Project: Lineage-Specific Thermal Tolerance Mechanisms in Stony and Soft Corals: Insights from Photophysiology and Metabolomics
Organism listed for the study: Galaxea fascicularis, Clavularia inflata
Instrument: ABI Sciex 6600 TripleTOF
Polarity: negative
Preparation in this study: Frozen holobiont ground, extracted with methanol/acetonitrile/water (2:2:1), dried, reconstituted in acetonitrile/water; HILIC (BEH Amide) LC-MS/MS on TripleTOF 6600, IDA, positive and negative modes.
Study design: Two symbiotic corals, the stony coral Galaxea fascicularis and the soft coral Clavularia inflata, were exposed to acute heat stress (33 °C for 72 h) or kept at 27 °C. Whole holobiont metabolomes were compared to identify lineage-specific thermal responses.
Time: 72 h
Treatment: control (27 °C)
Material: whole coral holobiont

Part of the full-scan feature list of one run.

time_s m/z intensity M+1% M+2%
93 281.176 1.3e6 - -
93 524.407 9.9e5 - -
93 287.202 7.0e5 - -
93 630.322 6.8e5 - -
94 98.025 1.0e7 - -
94 80.965 6.9e6 - -
94 117.929 5.5e6 - -
94 177.041 4.4e6 - -
94 539.290 3.4e6 26 -
94 306.179 1.5e6 - -
94 230.067 1.4e6 - -
94 118.927 1.4e6 - -
94 341.085 1.2e6 - -
94 129.989 1.0e6 - -
94 86.001 1.0e6 - -
94 380.110 9.3e5 - -
94 556.216 8.9e5 - -
94 183.103 8.0e5 - -
94 331.106 7.8e5 - -
94 230.103 3.4e6 - -
94 283.192 1.2e6 - -
94 953.527 1.1e6 - -
94 86.025 1.0e6 - -
94 97.041 1.0e6 - -
94 99.045 7.4e5 - -
95 489.310 6.7e6 28 -
95 837.613 3.8e6 - -
95 488.315 2.0e6 - -
95 359.223 1.5e6 - -
95 935.577 1.3e6 60 -
95 588.205 8.9e5 - -
95 238.073 7.0e5 - -
96 857.603 1.9e6 - -
96 302.221 9.5e5 - -
96 260.078 7.9e5 - -
96 177.990 6.6e5 - -
96 269.078 2.6e6 - -
96 534.329 2.2e6 - -
96 279.233 1.8e6 - -
96 401.146 1.0e6 - -
96 139.051 8.7e5 - -
96 547.248 6.7e5 - -
96 784.622 6.6e5 - -
96 210.027 6.5e5 - -
96 165.092 6.4e5 - -
97 255.233 9.2e6 18 -
97 287.089 4.0e6 - -
97 491.322 3.3e6 23 -
97 140.035 3.3e6 - -
97 85.029 2.3e6 - -
97 408.142 2.1e6 - -
97 463.304 1.8e6 - -
97 551.344 1.5e6 - -
97 955.542 1.2e6 - -
97 929.527 1.2e6 - -
97 118.918 1.0e6 - -
97 133.016 1.0e6 - -
97 206.022 9.3e5 - -
97 321.921 8.9e5 - -
97 573.329 8.4e5 - -
97 74.025 6.9e5 - -
97 796.630 6.9e5 - -
97 206.004 6.4e5 - -
98 474.299 2.4e6 - -
98 608.308 2.2e6 38 -
98 858.606 1.7e6 - -
98 823.597 1.3e6 - -
98 893.639 1.3e6 65 -
98 991.515 1.1e6 76 -
98 586.433 1.1e6 - -
98 690.445 1.1e6 - -
98 96.045 8.7e5 - -
98 98.033 8.0e5 - -
98 81.035 7.4e5 - -
98 556.279 6.9e5 - -
98 370.909 6.8e5 - -
98 509.276 1.1e7 32 -
98 552.282 9.1e6 - -
98 511.292 8.4e6 32 10
98 273.186 7.1e6 20 -
98 545.253 4.2e6 27 -
98 854.629 3.5e6 58 19
98 277.217 2.6e6 26 -
98 547.272 2.1e6 37 45
98 229.196 1.9e6 - -
98 94.005 1.4e6 - -
98 610.324 1.4e6 - -
98 324.921 1.3e6 - -
98 84.028 1.2e6 - -
98 809.584 9.3e5 - -
98 671.450 9.2e5 - -
98 181.087 8.5e5 - -
98 126.056 7.6e5 - -
98 181.038 7.3e5 - -
99 554.297 7.0e6 27 9
99 100.999 6.4e6 - -
99 569.299 5.2e6 29 -
99 571.313 5.0e6 30 -
99 171.030 2.3e6 - -
99 339.120 1.6e6 - -
